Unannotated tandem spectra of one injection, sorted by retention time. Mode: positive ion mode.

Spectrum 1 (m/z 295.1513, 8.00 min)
#Peak m/z, Rel. Int.
81.0702, 43
90.9767, 85
93.0697, 73
95.0491, 44
95.0857, 48
97.0649, 36
105.0702, 49
107.0856, 47
109.0651, 90
109.1013, 50
119.0857, 108
121.1013, 90
123.0806, 125
131.0857, 80
133.1015, 107
135.0805, 46
137.0961, 44
145.1015, 37
147.1174, 86
149.0960, 67
155.0701, 43
157.1015, 36
159.1170, 85
161.0963, 79
165.1278, 82
171.1179, 42
175.1124, 42
203.1067, 41
211.1332, 41
217.1230, 45
221.1168, 46
231.1753, 38
263.1281, 45
277.1451, 37
277.1807, 103
295.1515, 1000

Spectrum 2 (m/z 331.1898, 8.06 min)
#Peak m/z, Rel. Int.
79.0543, 21
81.0701, 23
91.0542, 17
93.0699, 22
95.0490, 16
95.0855, 25
101.0598, 18
105.0698, 43
107.0856, 22
109.0643, 23
109.1010, 20
119.0855, 26
121.1006, 42
133.1013, 42
135.0806, 23
145.0642, 42
147.0798, 18
157.1007, 23
159.0801, 18
161.0960, 20
171.0803, 22
171.1169, 19
173.0957, 18
183.1167, 16
185.0962, 16
185.1328, 20
203.1069, 540
209.1333, 16
215.1067, 53
225.1265, 17
227.1424, 39
229.1215, 20
273.1461, 147
285.1837, 40
313.1779, 91
331.1882, 1000

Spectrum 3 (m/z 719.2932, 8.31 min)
#Peak m/z, Rel. Int.
78.9272, 23
103.9957, 26
111.9215, 23
149.9909, 28
180.7808, 27
182.1926, 22
229.0609, 27
241.0969, 100
254.1066, 33
283.1072, 300
297.1211, 37
301.1181, 57
315.1339, 1000
339.0969, 46
380.1101, 28
413.1335, 36
450.2050, 42
477.4641, 27
666.3063, 28
687.2604, 33
701.2782, 143

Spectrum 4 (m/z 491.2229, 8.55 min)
#Peak m/z, Rel. Int.
79.0545, 29
81.0701, 21
89.0421, 837
91.0543, 54
93.0700, 31
98.9842, 34
105.0701, 28
125.0000, 872
133.1013, 22
187.0191, 1000
305.2108, 81

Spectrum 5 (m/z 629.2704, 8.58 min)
#Peak m/z, Rel. Int.
85.0287, 32
89.0599, 32
305.2107, 20
331.0999, 45
431.2405, 44
441.1739, 410
455.1911, 64
575.2834, 77
593.2941, 1000
629.2700, 634

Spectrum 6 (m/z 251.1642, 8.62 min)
#Peak m/z, Rel. Int.
81.0701, 309
93.0700, 273
95.0491, 289
95.0857, 355
99.0442, 192
105.0701, 362
107.0857, 471
109.0651, 259
109.1014, 782
117.0701, 187
119.0854, 301
121.1015, 532
123.0805, 327
123.1170, 246
131.0860, 339
133.1011, 399
135.0806, 204
135.1172, 179
145.1017, 343
147.1172, 465
149.0967, 404
151.0755, 190
151.1120, 195
157.1010, 293
159.1171, 430
161.1327, 189
163.1119, 198
173.1329, 754
175.1121, 597
177.0914, 194
187.1485, 283
189.1276, 186
191.1435, 803
205.1583, 365
215.1437, 286
233.1536, 1000

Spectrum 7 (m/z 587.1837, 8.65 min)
#Peak m/z, Rel. Int.
84.9598, 31
98.9755, 19
116.9860, 19
128.9861, 8
134.9964, 13
140.9863, 16
143.0018, 52
144.9810, 29
158.9969, 16
161.0124, 60
162.9917, 48
173.0128, 21
182.9967, 47
198.9588, 19
201.0072, 82
219.0180, 16
222.9588, 8
224.9753, 17
240.9690, 31
242.9845, 19
246.9580, 40
264.9689, 123
282.9794, 257
287.1317, 329
300.9899, 122
305.1421, 63
305.9965, 8
357.0155, 19
361.1697, 56
375.0285, 17
459.1374, 11
527.1621, 33
569.1714, 26
587.1844, 1000

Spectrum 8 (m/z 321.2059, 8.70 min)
#Peak m/z, Rel. Int.
81.0701, 145
91.0543, 211
93.0702, 154
95.0857, 73
105.0701, 214
107.0857, 64
117.0701, 206
119.0860, 248
121.1013, 71
123.0806, 125
129.0698, 171
131.0857, 366
133.1015, 181
135.0806, 134
143.0856, 119
145.1012, 584
147.1173, 116
149.0962, 55
151.0760, 171
155.0859, 146
157.1017, 57
159.1171, 169
163.0757, 56
169.1012, 235
173.0959, 55
183.1173, 120
185.1329, 114
187.1483, 239
201.1637, 195
207.1379, 61
211.1482, 422
229.1586, 562
257.1158, 162
289.1423, 118
303.1949, 190
321.2042, 1000

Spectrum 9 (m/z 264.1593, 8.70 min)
#Peak m/z, Rel. Int.
79.0544, 524
80.0497, 805
81.0701, 145
91.0542, 1000
93.0701, 192
95.0493, 150
95.0858, 123
96.0445, 136
98.0601, 395
99.1168, 371
104.1069, 101
105.0700, 192
106.0652, 114
107.0856, 147
108.0812, 99
117.0700, 685
118.0654, 335
119.0858, 192
120.0807, 137
121.1011, 126
127.1119, 154
129.0700, 163
131.0855, 337
132.0810, 150
133.1012, 155
141.0703, 120
144.0807, 190
146.0969, 109
155.0845, 105
157.1017, 121
158.0962, 110
159.1172, 165
166.0943, 137
171.1385, 148
246.1501, 112
247.1561, 145

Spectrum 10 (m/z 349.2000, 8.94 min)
#Peak m/z, Rel. Int.
79.0543, 141
81.0700, 131
91.0543, 165
93.0700, 146
95.0857, 114
105.0698, 129
107.0857, 125
117.0699, 170
119.0855, 146
123.0804, 77
129.0700, 169
131.0857, 198
133.1011, 114
135.0805, 110
141.0700, 76
143.0858, 127
145.1014, 139
155.0858, 106
157.1014, 148
159.1173, 89
161.0961, 87
169.1012, 124
171.1165, 98
183.1165, 149
187.1113, 82
197.1319, 79
225.0441, 81
226.0477, 130
269.0328, 101
270.0366, 183
281.1894, 100
291.1559, 98
299.2000, 166
308.0518, 234
326.0628, 206
349.1990, 1000

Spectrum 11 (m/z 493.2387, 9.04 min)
#Peak m/z, Rel. Int.
79.0545, 22
81.0701, 29
89.0421, 827
93.0700, 44
95.0856, 23
98.9843, 34
124.9999, 875
135.1169, 24
187.0190, 1000
307.2265, 78

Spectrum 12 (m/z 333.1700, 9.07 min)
#Peak m/z, Rel. Int.
79.0543, 78
81.0702, 111
91.0542, 72
93.0699, 77
95.0493, 102
95.0855, 82
105.0700, 93
107.0857, 527
109.0647, 68
109.1014, 186
119.0859, 47
123.0807, 75
125.0961, 202
131.0858, 85
133.1012, 74
135.0805, 582
143.0861, 70
149.0961, 89
151.0757, 407
153.0912, 402
159.0804, 86
159.1171, 47
161.0969, 71
163.0756, 122
163.1120, 126
171.1172, 74
177.0912, 95
181.1221, 74
187.1118, 81
189.1274, 261
207.1383, 115
231.1379, 95
259.1335, 269
269.1900, 96
315.1949, 227
333.1669, 1000

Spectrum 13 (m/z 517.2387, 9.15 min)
#Peak m/z, Rel. Int.
79.0544, 35
89.0421, 857
91.0543, 41
93.0701, 44
98.9841, 33
105.0702, 21
125.0000, 829
187.0191, 1000
331.2276, 43
447.3465, 23

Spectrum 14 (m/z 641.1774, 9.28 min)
#Peak m/z, Rel. Int.
89.0421, 1000
95.0855, 41
107.0526, 169
112.0433, 36
121.1016, 38
125.0001, 182
184.0737, 42
187.0185, 67
309.2421, 196
315.2885, 39
337.9230, 35
354.8250, 37
466.4547, 35
523.6101, 42

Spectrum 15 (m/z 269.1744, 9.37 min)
#Peak m/z, Rel. Int.
81.0701, 103
83.0858, 62
85.1011, 85
93.0700, 96
95.0856, 412
107.0856, 181
109.1013, 451
111.0807, 87
119.0855, 75
121.1012, 143
123.0806, 79
123.1169, 267
125.0963, 66
133.1010, 76
135.0804, 90
135.1167, 115
137.0964, 128
137.1325, 54
139.0757, 94
149.0964, 55
149.1328, 60
151.1482, 126
153.0912, 106
161.1330, 56
163.1484, 216
165.1640, 304
181.0861, 103
187.1477, 75
191.1435, 99
195.1015, 219
205.1589, 142
209.1537, 172
223.1117, 102
233.1539, 141
251.1640, 335
269.1734, 1000

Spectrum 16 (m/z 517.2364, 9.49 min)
#Peak m/z, Rel. Int.
81.0701, 26
86.0965, 48
89.0421, 1000
95.0857, 30
104.1071, 153
105.1103, 44
125.0004, 24
146.9819, 181
184.0735, 215
185.0773, 52
309.2426, 44
455.2170, 90
499.3040, 21

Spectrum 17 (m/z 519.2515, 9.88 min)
#Peak m/z, Rel. Int.
89.0421, 1000
146.9817, 94
184.0735, 30
311.2574, 40
457.2329, 281

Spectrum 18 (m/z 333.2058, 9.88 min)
#Peak m/z, Rel. Int.
79.0545, 222
81.0701, 89
83.0495, 85
85.0286, 155
91.0543, 140
93.0700, 132
95.0493, 125
95.0857, 77
99.0441, 203
105.0699, 147
107.0492, 71
107.0856, 517
109.0650, 113
111.0442, 240
117.0700, 125
119.0857, 249
121.1013, 71
123.0805, 98
131.0855, 91
133.0647, 119
137.0963, 137
139.0754, 125
143.0857, 97
145.1013, 257
147.0806, 1000
149.0965, 78
159.1170, 82
163.0755, 123
163.1119, 64
165.0912, 798
175.0754, 113
193.0862, 183
205.1227, 296
297.1842, 186
315.1947, 115
333.2036, 591

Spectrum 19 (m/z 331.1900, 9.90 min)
#Peak m/z, Rel. Int.
79.0545, 177
81.0701, 166
91.0543, 198
93.0701, 245
95.0856, 237
105.0700, 220
107.0492, 191
107.0855, 162
109.1013, 233
117.0698, 214
119.0857, 198
121.0647, 141
121.1012, 131
131.0855, 251
133.0649, 270
133.1013, 177
135.1169, 164
143.0855, 129
145.1011, 123
147.0808, 195
149.0963, 155
157.1014, 146
159.0805, 121
159.1169, 291
163.0756, 136
167.0708, 160
175.0759, 146
177.0912, 233
177.1273, 142
183.1172, 145
193.0859, 181
201.1276, 167
205.0860, 124
295.1689, 188
313.1801, 452
331.1886, 1000

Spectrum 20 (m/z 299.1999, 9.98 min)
#Peak m/z, Rel. Int.
81.0700, 515
91.0544, 437
93.0700, 429
95.0493, 327
95.0857, 389
105.0700, 640
107.0856, 562
109.1013, 416
117.0700, 327
119.0856, 1000
121.1014, 587
129.0700, 400
131.0856, 667
133.1012, 531
143.0855, 659
145.1013, 560
147.1168, 492
149.0964, 343
155.0856, 228
156.0935, 288
157.1013, 607
159.0810, 337
159.1171, 354
161.0964, 334
169.1016, 405
171.1170, 997
173.1325, 321
183.1171, 368
185.1329, 252
189.1276, 573
197.1326, 512
199.1488, 418
207.1385, 357
225.1281, 264
281.1890, 434
299.1983, 919

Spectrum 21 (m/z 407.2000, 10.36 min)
#Peak m/z, Rel. Int.
133.0649, 68
219.0995, 203
233.1150, 34
259.1303, 35
273.1459, 58
371.2199, 1000
407.1959, 360

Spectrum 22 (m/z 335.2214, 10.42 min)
#Peak m/z, Rel. Int.
79.0544, 82
81.0700, 87
83.0856, 49
91.0542, 53
93.0699, 109
95.0856, 110
97.0651, 98
107.0856, 156
109.0647, 50
109.1014, 74
119.0854, 53
121.1014, 74
123.0801, 65
125.0597, 42
133.1011, 48
135.0807, 57
135.1170, 253
137.0964, 75
145.1010, 54
147.1167, 42
149.0963, 151
153.1276, 85
163.0756, 698
163.1117, 69
165.0908, 44
175.1120, 178
191.1069, 40
197.1323, 40
217.1431, 143
261.1853, 312
281.1893, 47
289.2159, 131
299.1998, 76
317.1691, 61
317.2111, 821
335.2190, 1000

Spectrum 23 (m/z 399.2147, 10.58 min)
#Peak m/z, Rel. Int.
81.0702, 16
83.0858, 23
95.0855, 23
101.0598, 17
101.0960, 28
109.1009, 28
123.0807, 16
199.0731, 58
299.1637, 36
319.1501, 21
335.1600, 31
357.1485, 102
358.1511, 736
367.1880, 29
381.3115, 44
399.2132, 1000

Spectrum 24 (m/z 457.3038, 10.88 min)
#Peak m/z, Rel. Int.
75.0442, 9
107.0488, 8
107.0853, 9
163.1113, 11
181.0475, 30
181.1222, 11
190.1228, 17
190.1592, 13
208.1335, 33
217.1702, 15
218.1544, 14
226.1443, 32
236.1647, 92
263.1754, 44
268.1549, 17
281.1857, 23
285.1576, 49
293.1721, 403
345.1791, 192
389.2498, 16
397.2825, 51
457.3048, 1000

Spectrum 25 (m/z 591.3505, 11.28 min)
#Peak m/z, Rel. Int.
93.0699, 22
121.1005, 23
161.0956, 22
175.1114, 25
186.0950, 27
193.1210, 25
206.0370, 24
211.0970, 50
217.1230, 33
235.1326, 190
263.1273, 109
281.1389, 184
350.1851, 23
480.3277, 27
531.3259, 94
591.3475, 1000

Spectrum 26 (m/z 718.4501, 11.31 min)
#Peak m/z, Rel. Int.
88.9165, 16
131.0860, 21
237.1130, 99
242.1542, 20
255.1238, 37
297.1335, 368
339.1451, 22
342.2188, 23
374.1578, 42
388.2262, 27
462.3008, 21
486.2840, 95
529.8295, 20
546.3054, 81
598.4052, 64
658.4258, 148
718.4534, 1000

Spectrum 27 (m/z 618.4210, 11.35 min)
#Peak m/z, Rel. Int.
149.0962, 28
150.0914, 21
151.0757, 23
164.1074, 22
171.0649, 41
193.0862, 300
195.1007, 30
211.0970, 98
217.1231, 42
221.0814, 302
239.0915, 1000
245.1176, 26
249.0751, 45
251.0920, 92
257.1023, 307
263.1292, 26
267.0851, 28
277.1432, 95
279.1560, 195
294.1338, 196
295.1532, 73
299.1122, 29
305.1388, 29
305.1728, 22
312.1432, 116
313.1642, 247
335.2191, 276
355.1778, 32
361.2350, 33
365.1949, 124
369.2272, 42
421.2568, 209
446.2529, 80
447.3463, 24
554.5650, 21
558.3775, 91

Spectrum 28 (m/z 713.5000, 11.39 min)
#Peak m/z, Rel. Int.
131.0492, 29
200.1441, 22
214.1594, 37
215.1436, 42
226.1229, 33
242.1542, 250
243.1380, 140
244.1705, 41
252.1377, 32
260.1644, 167
261.1490, 71
270.1487, 265
271.1329, 22
272.1646, 39
279.1587, 27
288.1594, 411
289.1418, 39
290.1751, 24
292.1548, 50
298.1432, 75
306.1697, 280
307.1547, 34
316.1545, 255
334.1650, 840
352.1761, 1000
362.1609, 26
362.2324, 67
372.2195, 22
380.1695, 25
390.2281, 94
394.1844, 25
408.2389, 513
447.3475, 32
464.3009, 150
482.3111, 28

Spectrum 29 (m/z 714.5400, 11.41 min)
#Peak m/z, Rel. Int.
89.0598, 123
131.0488, 45
133.0858, 42
242.1543, 323
243.1355, 178
243.1601, 208
244.1420, 146
260.1648, 202
261.1454, 38
261.1687, 136
262.1523, 98
270.1493, 309
271.1530, 244
283.2628, 824
288.1594, 406
289.1648, 317
292.1535, 47
298.1444, 50
306.1694, 308
307.1758, 179
310.1631, 49
316.1533, 300
317.1577, 213
334.1649, 764
335.1689, 716
352.1759, 1000
353.1797, 815
370.1869, 109
384.3303, 40
391.2304, 41
408.2390, 228
409.2435, 252
447.3491, 44
465.3046, 100
482.3127, 50
654.4596, 87

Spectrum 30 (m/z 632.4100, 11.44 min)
#Peak m/z, Rel. Int.
151.0760, 25
165.0915, 28
175.0754, 47
193.0862, 172
209.0811, 31
210.0849, 23
211.0969, 875
216.1004, 22
216.1387, 62
221.0813, 30
234.1494, 49
239.0919, 99
244.1339, 88
249.1102, 23
251.0916, 27
252.0963, 24
253.1077, 109
262.1442, 74
271.1177, 191
272.1289, 26
280.1542, 23
290.1389, 50
308.1492, 124
460.2664, 124
516.3299, 79
520.2890, 39
572.3925, 254
632.4141, 1000

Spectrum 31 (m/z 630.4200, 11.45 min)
#Peak m/z, Rel. Int.
182.0818, 34
189.0912, 35
191.0701, 58
205.0856, 69
209.0812, 585
223.0971, 33
233.0812, 65
251.0915, 1000
269.1024, 175
285.1534, 30
325.1647, 388
367.1759, 41
381.2269, 31
458.3036, 31
570.4368, 93

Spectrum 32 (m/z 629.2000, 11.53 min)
#Peak m/z, Rel. Int.
91.0575, 1000
167.0552, 224
182.0811, 294
183.0855, 125
200.0917, 105
210.0759, 94
223.0636, 522
224.0635, 102
225.0430, 141
228.0860, 281
248.1280, 266
249.1315, 144
266.1387, 457
267.1426, 454
268.1433, 144
268.9780, 106
284.1489, 268
285.0101, 487
285.1521, 261
286.0083, 324
299.0615, 500
300.0609, 461
304.0206, 96
355.0690, 619
356.0711, 983
359.0294, 247
360.0287, 371
371.1009, 146
372.1019, 380
373.0783, 127
374.0807, 242
396.2739, 146
397.2755, 255
457.2945, 329
465.3071, 151
569.4228, 439

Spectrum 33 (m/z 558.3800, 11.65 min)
#Peak m/z, Rel. Int.
107.0491, 12
133.0649, 11
147.0810, 6
151.0754, 26
175.0755, 21
178.1227, 12
179.0705, 35
179.1066, 15
193.0862, 14
197.0809, 113
203.0702, 8
206.1178, 52
207.0639, 8
207.1015, 14
216.1020, 30
221.0810, 17
234.1126, 49
239.0918, 16
252.1230, 137
257.1016, 11
267.0860, 9
272.1256, 32
274.1049, 44
277.1429, 13
281.1003, 7
290.1361, 35
303.1563, 139
316.1143, 10
334.1260, 120
385.2205, 7
386.2306, 78
402.2616, 15
446.2517, 238
447.3445, 7
498.3558, 124
558.3773, 1000

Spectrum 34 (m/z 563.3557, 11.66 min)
#Peak m/z, Rel. Int.
105.0701, 19
107.0856, 6
133.0650, 92
135.0802, 6
149.0591, 7
151.0757, 42
161.0598, 36
179.0705, 115
197.0810, 123
207.0655, 12
215.0916, 6
221.0801, 9
225.0755, 9
239.0917, 83
255.1408, 8
256.1451, 10
257.1033, 11
279.0836, 27
339.1058, 10
390.2503, 8
391.2095, 52
391.2548, 6
447.3446, 5
451.2297, 86
503.3304, 99
507.2902, 8
563.3525, 1000

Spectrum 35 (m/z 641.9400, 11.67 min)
#Peak m/z, Rel. Int.
153.0549, 19
171.0655, 23
174.1283, 8
188.1433, 6
205.1700, 20
216.1387, 17
217.1228, 7
234.1494, 21
235.1328, 9
244.1325, 10
262.1437, 27
271.1801, 8
280.1545, 53
289.1912, 8
293.1722, 15
298.1646, 21
302.2092, 14
305.1720, 10
317.1863, 17
322.1654, 19
335.1964, 44
340.1762, 10
365.1942, 27
417.2979, 8
469.3055, 10
477.3191, 317
478.3219, 68
529.3252, 10
641.9368, 1000

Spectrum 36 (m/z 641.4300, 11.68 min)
#Peak m/z, Rel. Int.
153.0549, 15
161.0596, 8
171.0652, 8
174.1279, 20
188.1436, 7
189.1277, 8
216.1386, 26
217.1227, 9
234.1492, 19
244.1330, 14
262.1438, 35
280.1542, 44
298.1646, 14
302.2088, 16
322.1650, 38
335.1967, 15
340.1764, 26
365.1937, 31
410.2910, 7
477.3191, 337
529.3250, 9
641.4374, 1000

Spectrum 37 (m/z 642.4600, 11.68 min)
#Peak m/z, Rel. Int.
153.0545, 60
161.0599, 25
171.0651, 26
174.1278, 67
175.0754, 25
175.1310, 37
189.1274, 22
196.0975, 23
216.1383, 66
217.1423, 39
234.1492, 56
235.1323, 31
235.1531, 26
244.1327, 47
245.1369, 27
262.1440, 77
263.1472, 60
280.1539, 100
281.1346, 26
281.1628, 59
298.1650, 27
299.1678, 24
302.2089, 35
322.1648, 90
323.1697, 77
336.1993, 29
340.1763, 45
341.1815, 39
365.1934, 70
366.1970, 58
371.1619, 44
470.3110, 25
477.3188, 414
478.3222, 1000
530.3259, 39
582.4327, 28

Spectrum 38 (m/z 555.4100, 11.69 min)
#Peak m/z, Rel. Int.
107.0492, 44
124.1122, 25
162.1279, 43
163.1119, 104
180.1384, 27
181.1225, 31
190.1228, 198
208.1334, 150
209.1173, 28
218.1179, 70
236.1283, 411
254.1387, 1000
366.2644, 28
391.2823, 226
447.3474, 23
555.4141, 116

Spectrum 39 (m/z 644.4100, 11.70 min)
#Peak m/z, Rel. Int.
85.0285, 27
131.0489, 8
133.0649, 21
149.0961, 11
158.9640, 8
176.1074, 82
186.1283, 8
194.1167, 8
200.1067, 20
205.0863, 13
205.1225, 24
214.1227, 71
215.1052, 8
216.1392, 14
223.0967, 48
232.1331, 65
233.1171, 34
242.1179, 80
250.1439, 7
260.1283, 94
278.1386, 192
283.1178, 33
296.1481, 9
300.1211, 24
360.1419, 35
371.1639, 26
372.1669, 84
389.1950, 45
412.2465, 54
440.1529, 36
456.7039, 7
472.2669, 94
524.3708, 66
532.2869, 40
584.3921, 231
644.4138, 1000

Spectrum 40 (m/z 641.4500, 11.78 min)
#Peak m/z, Rel. Int.
125.0598, 22
153.0548, 46
171.0654, 219
189.1149, 34
205.1703, 133
271.1805, 55
289.1913, 33
305.1718, 48
317.1860, 99
335.1966, 255
365.1942, 65
417.2979, 72
469.3041, 30
477.3192, 1000
641.4448, 768

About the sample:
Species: Pseudo-nitzschia delicatissima
MS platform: Q-Exactive
Extract: filtered (DOM)
Material: culture dissolved organic matter
Title: Pseudonitzschia Metabolomes
Tags: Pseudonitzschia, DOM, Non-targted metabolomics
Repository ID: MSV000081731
